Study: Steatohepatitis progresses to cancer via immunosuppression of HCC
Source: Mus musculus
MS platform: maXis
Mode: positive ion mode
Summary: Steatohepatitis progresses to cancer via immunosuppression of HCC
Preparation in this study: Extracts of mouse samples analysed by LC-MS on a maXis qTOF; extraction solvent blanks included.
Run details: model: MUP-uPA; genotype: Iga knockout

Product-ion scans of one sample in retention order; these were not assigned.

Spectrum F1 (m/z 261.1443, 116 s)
84.040(16) 86.094(37) 130.047(6) 132.100(50) 133.105(9) 143.114(5)
177.007(6) 198.114(15) 225.055(7) 242.152(7) 244.116(20) 244.164(10)
251.107(6) 261.141(100)

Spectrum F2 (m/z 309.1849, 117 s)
86.094(100) 87.096(9) 158.090(7) 173.129(29) 174.135(6) 175.115(17)
187.144(19) 215.137(20) 227.105(6) 287.137(7) 300.184(10) 300.682(7)
304.161(12) 309.183(57)

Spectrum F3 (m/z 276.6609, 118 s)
86.093(100) 116.071(26) 121.083(19) 136.075(26) 155.974(21) 175.097(19)
175.120(60) 187.141(59) 206.095(21) 268.157(22) 269.107(17) 269.769(19)
275.105(29) 275.149(23)

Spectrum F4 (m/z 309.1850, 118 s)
86.094(100) 87.097(8) 158.090(4) 173.128(17) 175.118(13) 187.144(22)
201.122(6) 215.137(29) 227.103(5) 269.124(10) 287.133(5) 300.180(8)
304.161(8) 309.185(66)

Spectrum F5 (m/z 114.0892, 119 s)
90.945(15) 96.073(1) 100.944(1) 108.957(2) 110.991(2) 112.014(2)
114.090(100)

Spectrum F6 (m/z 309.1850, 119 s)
86.093(100) 87.097(6) 112.086(3) 142.120(4) 158.091(5) 173.128(17)
175.117(19) 187.143(27) 201.121(8) 215.139(31) 300.181(11) 300.682(6)
304.162(11) 309.185(85)

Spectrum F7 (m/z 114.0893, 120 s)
74.935(1) 90.945(6) 100.025(2) 114.089(100)

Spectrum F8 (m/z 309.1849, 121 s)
86.094(100) 87.095(11) 154.068(8) 158.092(10) 173.128(29) 175.119(29)
187.143(18) 201.123(12) 215.134(16) 269.122(7) 300.176(10) 302.150(6)
304.165(10) 309.184(69)

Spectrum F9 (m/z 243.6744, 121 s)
86.094(36) 112.085(49) 113.962(28) 129.097(35) 149.009(31) 166.091(26)
171.148(100) 175.119(58) 177.007(26) 185.166(27) 193.138(47) 199.151(35)
219.983(31) 227.143(44)

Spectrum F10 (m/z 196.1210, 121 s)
93.065(9) 120.079(100) 121.083(9) 126.947(9) 129.993(8) 130.084(13)
131.003(9) 132.960(18) 147.107(10) 150.971(14) 153.051(8) 155.971(17)
173.982(60) 196.120(72)

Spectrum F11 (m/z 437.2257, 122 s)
175.118(19) 178.058(13) 184.106(11) 187.107(10) 187.151(10) 212.102(10)
235.114(16) 242.115(10) 380.192(16) 403.235(17) 428.714(19) 429.216(10)
435.269(11) 437.227(100)

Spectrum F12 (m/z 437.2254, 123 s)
86.092(18) 116.066(19) 138.055(29) 145.059(18) 175.124(26) 182.023(22)
212.104(38) 213.086(32) 237.121(22) 337.205(20) 403.232(27) 429.214(21)
435.224(23) 437.220(100)

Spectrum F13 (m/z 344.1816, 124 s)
86.095(100) 113.059(30) 116.072(54) 153.068(39) 184.110(27) 185.092(92)
200.140(29) 213.086(63) 213.134(32) 229.102(45) 229.154(92) 309.143(32)
326.173(27) 342.213(31)

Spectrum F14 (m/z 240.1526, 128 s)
84.074(13) 97.083(16) 101.060(15) 110.070(27) 114.090(11) 116.069(33)
144.077(11) 162.127(13) 177.954(12) 192.108(11) 198.067(11) 199.181(15)
216.105(13) 240.151(100)

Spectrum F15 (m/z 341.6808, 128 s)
86.093(86) 102.055(6) 110.070(35) 132.097(6) 171.111(6) 207.085(7)
252.112(9) 253.093(14) 267.113(9) 306.120(14) 318.676(7) 324.133(10)
333.173(6) 341.680(100)

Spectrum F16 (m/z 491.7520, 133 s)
84.042(8) 86.093(22) 101.068(7) 212.140(8) 240.135(19) 242.152(8)
255.144(16) 258.147(16) 275.171(11) 386.203(37) 387.202(8) 419.726(12)
483.249(11) 491.752(100)

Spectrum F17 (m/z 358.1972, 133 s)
86.093(100) 116.069(49) 132.100(91) 183.110(51) 200.138(68) 215.139(63)
225.119(48) 227.103(63) 228.137(60) 243.139(52) 341.217(58) 342.201(73)
356.215(48) 358.194(88)

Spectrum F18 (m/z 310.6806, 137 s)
86.094(24) 120.080(100) 121.085(6) 129.100(6) 147.114(4) 175.115(4)
177.102(13) 185.131(5) 205.098(15) 216.120(5) 232.135(6) 265.254(5)
276.134(11) 310.678(55)

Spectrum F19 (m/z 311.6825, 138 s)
84.078(12) 86.094(28) 116.068(10) 120.079(100) 129.100(10) 130.084(16)
131.080(27) 147.113(32) 159.076(26) 260.196(16) 292.133(13) 302.675(19)
303.178(14) 311.682(40)

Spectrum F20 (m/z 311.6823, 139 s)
86.093(18) 120.079(66) 121.082(11) 129.101(19) 130.085(10) 131.080(43)
147.111(26) 159.076(61) 177.103(13) 260.195(17) 292.130(12) 302.678(25)
303.182(11) 311.682(100)

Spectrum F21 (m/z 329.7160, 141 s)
86.095(36) 116.068(7) 143.115(32) 171.112(15) 173.131(9) 175.114(10)
185.129(8) 204.132(7) 211.143(13) 215.138(100) 219.134(21) 229.130(7)
229.153(12) 328.152(7)

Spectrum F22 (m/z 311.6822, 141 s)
84.081(12) 86.095(33) 120.079(100) 130.088(16) 131.079(43) 147.110(16)
159.075(68) 177.102(16) 260.197(22) 276.169(24) 292.133(15) 302.679(37)
303.185(15) 311.684(73)

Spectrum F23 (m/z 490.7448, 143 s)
86.096(18) 116.068(14) 120.079(34) 136.072(12) 173.129(97) 174.130(18)
201.124(25) 215.135(20) 326.169(15) 390.688(40) 391.181(16) 488.271(24)
489.211(14) 490.745(100)

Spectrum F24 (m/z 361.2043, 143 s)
86.094(12) 101.068(6) 120.078(37) 158.092(9) 176.109(8) 215.113(7)
221.128(100) 222.131(11) 249.124(38) 310.679(16) 311.182(8) 345.226(9)
352.200(8) 361.205(67)

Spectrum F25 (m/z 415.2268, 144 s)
86.094(100) 116.070(69) 129.105(51) 136.080(54) 185.129(54) 187.114(82)
241.155(55) 243.108(57) 288.206(69) 300.153(54) 302.168(52) 412.844(52)
413.221(51) 413.244(75)

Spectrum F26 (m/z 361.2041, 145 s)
86.093(8) 120.079(31) 158.094(11) 175.118(6) 176.107(9) 215.114(10)
221.128(100) 222.130(13) 249.124(50) 250.126(6) 310.681(14) 345.224(9)
352.198(9) 361.204(76)

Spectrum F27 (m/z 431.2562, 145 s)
110.068(21) 116.067(36) 120.079(23) 130.083(19) 136.074(21) 159.092(25)
159.112(21) 170.059(17) 173.091(22) 187.107(30) 201.121(23) 363.203(16)
429.217(16) 431.261(100)

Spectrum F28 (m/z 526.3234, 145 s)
86.093(8) 129.099(10) 195.116(12) 195.152(8) 213.120(10) 215.136(9)
217.120(50) 281.123(10) 299.136(13) 314.171(100) 315.172(8) 365.043(8)
523.760(8) 526.327(75)

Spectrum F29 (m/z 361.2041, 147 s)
86.094(11) 120.079(28) 158.094(10) 175.118(7) 176.108(13) 215.115(9)
221.128(100) 222.131(15) 232.142(5) 249.122(40) 250.124(6) 310.680(16)
345.224(10) 361.204(48)

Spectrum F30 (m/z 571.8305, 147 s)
196.076(22) 214.153(21) 226.083(17) 245.132(21) 329.155(22) 377.681(18)
428.205(17) 527.003(18) 531.300(20) 562.830(21) 563.322(18) 568.303(19)
569.296(18) 571.825(100)

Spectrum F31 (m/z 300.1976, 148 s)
130.079(17) 157.077(28) 159.091(35) 170.061(20) 193.139(57) 216.122(40)
244.024(16) 246.152(16) 249.099(18) 250.154(46) 251.160(21) 282.120(14)
285.123(35) 300.199(100)

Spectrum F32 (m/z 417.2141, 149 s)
86.094(33) 116.070(62) 120.079(32) 127.085(26) 171.112(25) 173.092(79)
183.117(22) 217.132(37) 245.125(35) 270.144(94) 302.148(25) 336.222(24)
415.258(24) 417.220(100)

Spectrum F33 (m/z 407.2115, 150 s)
102.054(10) 120.079(23) 129.101(10) 136.075(27) 147.112(18) 246.124(10)
247.108(24) 294.181(47) 393.249(9) 398.206(92) 398.705(49) 399.207(15)
404.144(13) 407.211(100)

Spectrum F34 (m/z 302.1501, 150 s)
86.094(30) 116.069(45) 132.078(20) 143.094(18) 159.090(100) 160.098(11)
170.057(29) 171.076(11) 193.136(27) 257.124(12) 285.121(93) 286.130(33)
300.196(32) 302.146(90)

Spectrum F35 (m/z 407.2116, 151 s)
120.079(15) 129.100(10) 136.075(23) 147.112(18) 246.122(11) 247.107(19)
275.101(9) 294.181(43) 393.248(9) 398.206(93) 398.706(44) 399.205(14)
404.146(12) 407.211(100)

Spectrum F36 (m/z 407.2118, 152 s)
120.079(18) 129.101(11) 130.084(9) 136.074(25) 147.111(19) 246.124(9)
247.108(22) 294.180(42) 393.250(11) 398.206(85) 398.706(43) 399.204(15)
404.146(9) 407.212(100)

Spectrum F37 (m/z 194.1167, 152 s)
86.095(5) 110.129(6) 120.079(100) 121.080(13) 131.004(6) 133.082(10)
135.041(5) 143.036(7) 158.041(6) 169.986(6) 172.042(7) 177.093(10)
191.945(8) 194.115(96)

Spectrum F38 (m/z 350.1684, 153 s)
110.067(17) 116.068(35) 120.079(22) 123.054(25) 129.100(16) 146.122(12)
215.137(13) 222.114(12) 233.162(14) 236.136(14) 237.083(61) 237.123(15)
348.212(12) 350.171(100)

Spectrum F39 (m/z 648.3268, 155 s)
136.070(14) 156.065(19) 213.121(12) 215.140(18) 217.120(16) 231.132(100)
232.131(13) 260.197(12) 275.122(12) 299.129(32) 317.099(14) 419.237(15)
645.311(18) 648.327(22)

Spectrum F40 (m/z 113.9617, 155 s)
90.946(11) 100.939(7) 112.014(8) 113.962(100)

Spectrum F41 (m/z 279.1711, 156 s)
86.095(100) 88.030(22) 121.097(17) 166.048(47) 177.002(14) 177.098(14)
183.040(15) 201.132(16) 213.757(15) 226.946(15) 232.100(18) 241.066(15)
254.955(17) 261.115(18)

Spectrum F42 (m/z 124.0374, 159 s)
78.033(5) 81.006(9) 102.021(10) 113.971(12) 124.038(100)

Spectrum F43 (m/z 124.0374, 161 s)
84.957(6) 90.945(9) 109.026(11) 124.037(100)

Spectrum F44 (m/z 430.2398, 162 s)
84.077(14) 86.095(9) 110.069(30) 120.079(15) 136.075(10) 169.088(10)
182.081(10) 212.115(11) 215.142(20) 229.154(11) 314.123(11) 412.152(11)
428.188(10) 430.237(100)

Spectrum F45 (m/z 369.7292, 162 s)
86.096(37) 91.050(10) 116.069(16) 118.085(11) 120.080(10) 131.008(8)
172.072(12) 195.087(19) 201.120(17) 263.141(12) 296.129(13) 360.708(9)
368.202(18) 369.730(100)

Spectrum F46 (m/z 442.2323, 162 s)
86.094(61) 116.069(29) 120.080(53) 173.107(28) 214.118(23) 215.138(25)
263.141(38) 328.188(20) 361.201(23) 382.208(100) 382.704(21) 440.216(28)
440.257(35) 442.227(27)

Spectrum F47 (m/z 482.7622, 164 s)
86.095(42) 142.125(29) 175.116(37) 185.092(39) 187.144(100) 197.128(25)
201.130(24) 213.088(33) 215.138(91) 223.107(32) 227.174(24) 296.126(24)
432.216(25) 481.256(78)

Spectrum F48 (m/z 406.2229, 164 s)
84.080(10) 86.093(37) 120.080(100) 130.086(13) 136.073(12) 175.067(9)
199.175(9) 233.163(45) 261.159(17) 276.135(10) 287.013(9) 291.127(9)
398.206(14) 406.219(40)

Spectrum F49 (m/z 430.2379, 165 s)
116.069(18) 120.077(13) 130.086(14) 169.092(18) 173.126(18) 182.081(12)
187.106(14) 231.178(17) 234.144(26) 245.192(12) 316.169(18) 380.207(20)
428.249(17) 430.243(100)

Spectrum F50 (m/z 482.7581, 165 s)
84.079(13) 86.095(28) 116.069(13) 120.079(20) 175.069(15) 187.144(76)
213.092(10) 215.138(100) 319.151(16) 328.224(40) 375.696(12) 417.202(12)
417.704(10) 425.214(28)

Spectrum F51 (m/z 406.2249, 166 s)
86.093(18) 116.067(21) 120.080(100) 136.072(20) 172.077(18) 185.164(20)
186.085(17) 204.136(14) 233.162(45) 252.030(15) 261.158(29) 359.814(15)
398.210(15) 406.224(77)

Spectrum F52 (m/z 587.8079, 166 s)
143.116(16) 171.110(20) 175.085(8) 175.118(13) 213.083(10) 213.120(9)
223.063(8) 272.180(9) 389.270(8) 585.245(13) 585.311(9) 585.769(11)
586.300(9) 587.809(100)

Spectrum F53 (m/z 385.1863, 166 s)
84.078(17) 116.067(25) 118.073(12) 120.078(14) 123.057(30) 127.084(20)
130.067(14) 155.082(32) 255.082(14) 263.140(35) 337.147(20) 351.200(14)
383.178(31) 385.185(100)

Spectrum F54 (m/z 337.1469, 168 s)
86.094(30) 116.072(8) 120.080(8) 136.073(7) 175.110(8) 192.135(7)
257.146(6) 284.150(7) 297.160(6) 314.209(7) 320.174(8) 323.824(8)
335.192(10) 337.146(100)

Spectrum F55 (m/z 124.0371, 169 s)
99.941(4) 102.956(6) 113.962(6) 114.977(5) 116.962(6) 122.020(9)
124.038(100)

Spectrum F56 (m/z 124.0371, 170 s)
84.957(5) 99.945(3) 113.942(4) 113.961(17) 117.959(9) 124.037(100)

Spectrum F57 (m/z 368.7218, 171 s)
86.092(29) 116.070(32) 120.077(36) 158.092(19) 175.117(30) 187.141(20)
207.112(100) 235.105(49) 259.140(25) 265.030(20) 324.191(25) 348.195(20)
357.218(19) 368.720(47)

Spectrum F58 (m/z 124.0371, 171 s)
90.944(5) 111.040(3) 113.961(4) 124.038(100)

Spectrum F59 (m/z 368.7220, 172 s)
87.053(21) 116.067(40) 120.079(100) 159.095(19) 175.118(39) 181.130(22)
199.178(19) 207.112(57) 235.105(56) 276.168(18) 325.211(35) 359.973(22)
367.210(24) 368.719(19)

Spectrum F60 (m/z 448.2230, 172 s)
123.984(18) 182.076(18) 230.077(32) 233.148(30) 234.053(20) 294.181(18)
332.201(16) 333.134(16) 355.693(18) 410.191(25) 445.251(37) 446.185(18)
446.297(19) 448.220(100)

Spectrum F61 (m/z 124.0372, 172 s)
108.955(5) 113.962(4) 124.037(100)

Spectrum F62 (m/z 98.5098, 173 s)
77.000(40) 77.996(18) 86.006(31) 87.003(50) 96.009(100)

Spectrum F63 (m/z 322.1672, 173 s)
110.069(23) 122.059(27) 124.075(24) 136.073(36) 150.058(17) 164.067(31)
182.082(100) 186.051(16) 190.090(21) 216.090(20) 233.165(21) 297.075(18)
302.088(24) 322.168(23)

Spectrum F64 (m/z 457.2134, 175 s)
86.094(31) 116.067(27) 120.080(68) 129.063(36) 130.086(27) 147.110(28)
153.063(66) 200.140(30) 229.064(100) 229.156(38) 245.133(31) 326.118(54)
382.163(35) 441.213(55)

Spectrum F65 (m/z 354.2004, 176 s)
98.058(37) 116.068(100) 120.074(14) 126.055(49) 201.088(15) 210.111(17)
211.146(83) 213.133(22) 239.142(66) 304.186(14) 305.261(14) 335.814(15)
339.152(21) 352.219(25)

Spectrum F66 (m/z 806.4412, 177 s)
120.080(9) 200.100(7) 212.098(6) 233.167(6) 261.158(8) 328.162(6)
348.667(6) 400.221(10) 489.283(7) 517.280(10) 561.183(6) 588.314(7)
691.366(6) 806.440(100)

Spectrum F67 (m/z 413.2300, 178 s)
86.093(31) 116.067(16) 120.079(84) 121.081(20) 173.128(37) 201.117(12)
213.101(14) 213.125(41) 233.164(90) 261.157(40) 411.219(44) 411.270(13)
411.723(17) 413.231(100)

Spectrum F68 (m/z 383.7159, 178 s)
84.078(26) 86.094(21) 101.070(17) 116.067(100) 130.064(16) 186.131(20)
209.134(18) 221.128(13) 226.160(19) 244.130(27) 272.082(14) 326.185(26)
382.092(16) 383.721(26)

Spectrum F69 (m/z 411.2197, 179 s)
86.094(11) 116.070(13) 120.078(100) 121.080(6) 159.092(10) 170.057(9)
173.127(7) 213.122(11) 228.111(7) 233.164(32) 244.131(9) 261.157(13)
409.225(6) 411.219(42)

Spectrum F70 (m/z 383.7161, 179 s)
116.068(100) 145.085(14) 169.075(13) 185.062(13) 226.121(28) 226.155(27)
227.101(53) 313.205(18) 326.187(18) 339.218(13) 341.084(14) 352.208(14)
367.216(13) 373.149(15)

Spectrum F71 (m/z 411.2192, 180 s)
86.094(13) 120.079(100) 129.100(6) 159.090(13) 170.060(8) 173.129(6)
226.114(9) 233.166(36) 244.126(9) 261.157(28) 262.163(8) 358.170(8)
375.200(6) 411.221(92)

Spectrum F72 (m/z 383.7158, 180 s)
86.094(21) 116.068(100) 129.101(21) 185.068(18) 193.142(18) 209.129(20)
213.125(30) 215.146(18) 226.152(25) 227.102(26) 326.262(20) 326.690(25)
369.201(18) 375.201(17)

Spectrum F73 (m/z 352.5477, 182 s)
84.077(8) 86.094(100) 87.097(7) 110.069(17) 120.080(13) 129.102(11)
147.111(12) 166.063(6) 195.087(14) 199.180(33) 227.176(8) 262.139(11)
324.147(7) 342.153(11)

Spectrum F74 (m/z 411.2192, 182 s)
86.089(17) 116.068(19) 120.079(100) 129.101(17) 159.092(37) 170.065(19)
233.162(66) 261.157(77) 293.175(16) 351.193(24) 374.225(21) 409.158(16)
409.240(24) 411.220(56)

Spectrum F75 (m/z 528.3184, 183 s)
86.094(12) 116.068(7) 120.079(5) 129.100(5) 195.088(6) 199.176(8)
201.121(5) 213.122(6) 215.140(13) 227.173(5) 262.137(5) 526.320(22)
526.504(8) 528.315(100)

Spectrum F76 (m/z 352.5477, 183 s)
84.078(12) 86.094(100) 110.069(24) 120.080(7) 129.100(11) 130.085(13)
147.111(13) 177.102(9) 195.088(19) 199.180(30) 227.172(6) 251.148(9)
262.139(14) 324.146(9)

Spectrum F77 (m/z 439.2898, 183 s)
86.095(12) 116.068(18) 126.054(12) 183.150(37) 196.090(13) 211.145(58)
229.161(11) 324.226(50) 326.205(18) 357.245(11) 429.231(11) 437.199(16)
437.257(11) 439.295(100)

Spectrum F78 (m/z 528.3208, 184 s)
86.093(11) 116.069(8) 183.145(13) 187.145(11) 199.177(12) 211.143(8)
215.139(34) 227.175(9) 393.251(8) 411.258(8) 415.229(11) 427.249(8)
526.322(49) 528.318(100)

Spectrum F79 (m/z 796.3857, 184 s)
120.081(5) 136.073(3) 201.123(3) 247.105(5) 275.102(7) 294.177(10)
376.149(3) 386.208(3) 404.145(10) 489.228(2) 503.215(6) 793.329(3)
793.403(5) 796.389(100)

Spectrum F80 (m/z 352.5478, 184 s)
84.080(11) 86.094(100) 87.096(11) 110.067(20) 116.068(8) 120.074(8)
130.083(9) 167.092(9) 178.131(10) 195.087(11) 199.181(34) 251.158(11)
308.172(9) 342.154(8)

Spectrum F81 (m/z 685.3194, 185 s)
116.071(13) 166.084(10) 202.085(18) 246.125(12) 247.108(25) 264.137(19)
275.101(21) 292.135(23) 403.169(19) 421.175(11) 503.209(11) 612.793(12)
667.304(10) 685.317(100)

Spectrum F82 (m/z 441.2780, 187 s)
110.071(12) 116.069(12) 120.078(14) 129.099(38) 183.149(19) 195.115(12)
211.142(21) 213.127(12) 215.110(11) 229.154(46) 324.226(16) 326.210(42)
439.293(100) 441.280(31)

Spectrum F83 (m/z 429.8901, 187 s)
110.068(12) 116.069(9) 120.079(100) 123.116(11) 129.101(9) 159.064(11)
159.090(13) 216.123(61) 261.160(10) 294.156(9) 394.712(23) 395.213(10)
423.201(9) 428.238(10)

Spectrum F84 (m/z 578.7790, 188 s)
86.094(10) 120.077(39) 136.074(34) 217.083(16) 217.118(100) 218.125(12)
219.147(10) 255.097(13) 311.137(12) 331.162(27) 430.231(11) 569.777(28)
570.281(24) 578.780(23)

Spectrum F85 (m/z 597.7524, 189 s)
120.079(55) 121.083(12) 136.073(16) 171.119(9) 240.169(14) 256.163(11)
283.137(10) 442.687(12) 538.723(13) 543.195(9) 547.234(12) 595.312(12)
595.340(9) 597.754(100)

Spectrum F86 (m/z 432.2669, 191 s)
86.094(60) 116.066(11) 120.079(21) 130.083(13) 136.075(32) 147.109(8)
159.090(9) 187.108(17) 233.092(10) 249.163(18) 251.101(8) 279.095(11)
430.264(8) 432.263(100)

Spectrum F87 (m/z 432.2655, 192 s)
86.095(98) 116.066(19) 120.078(37) 132.077(19) 136.074(63) 141.064(29)
187.105(32) 249.159(28) 277.151(20) 292.113(19) 316.123(19) 332.155(24)
395.146(19) 432.271(100)

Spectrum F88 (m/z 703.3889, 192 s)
159.088(7) 201.127(12) 231.110(7) 240.064(6) 315.160(8) 334.117(7)
342.057(7) 346.068(7) 377.174(7) 648.747(7) 664.541(7) 700.338(10)
701.378(12) 703.389(100)

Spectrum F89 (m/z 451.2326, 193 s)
86.094(18) 120.080(87) 121.082(20) 130.085(17) 136.074(51) 159.090(18)
206.053(29) 224.058(17) 349.145(17) 367.146(18) 429.097(66) 442.714(19)
449.208(27) 451.231(100)

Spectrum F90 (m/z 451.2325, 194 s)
86.095(26) 120.079(100) 136.074(58) 147.109(18) 285.172(27) 343.192(18)
367.149(31) 427.213(16) 429.094(25) 434.726(18) 442.728(44) 449.271(18)
449.716(17) 451.238(91)

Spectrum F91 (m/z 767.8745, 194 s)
125.071(16) 136.073(18) 199.106(13) 212.103(13) 217.119(40) 223.110(30)
303.167(13) 305.128(12) 316.152(16) 438.655(13) 553.312(14) 748.300(15)
765.435(18) 767.875(100)
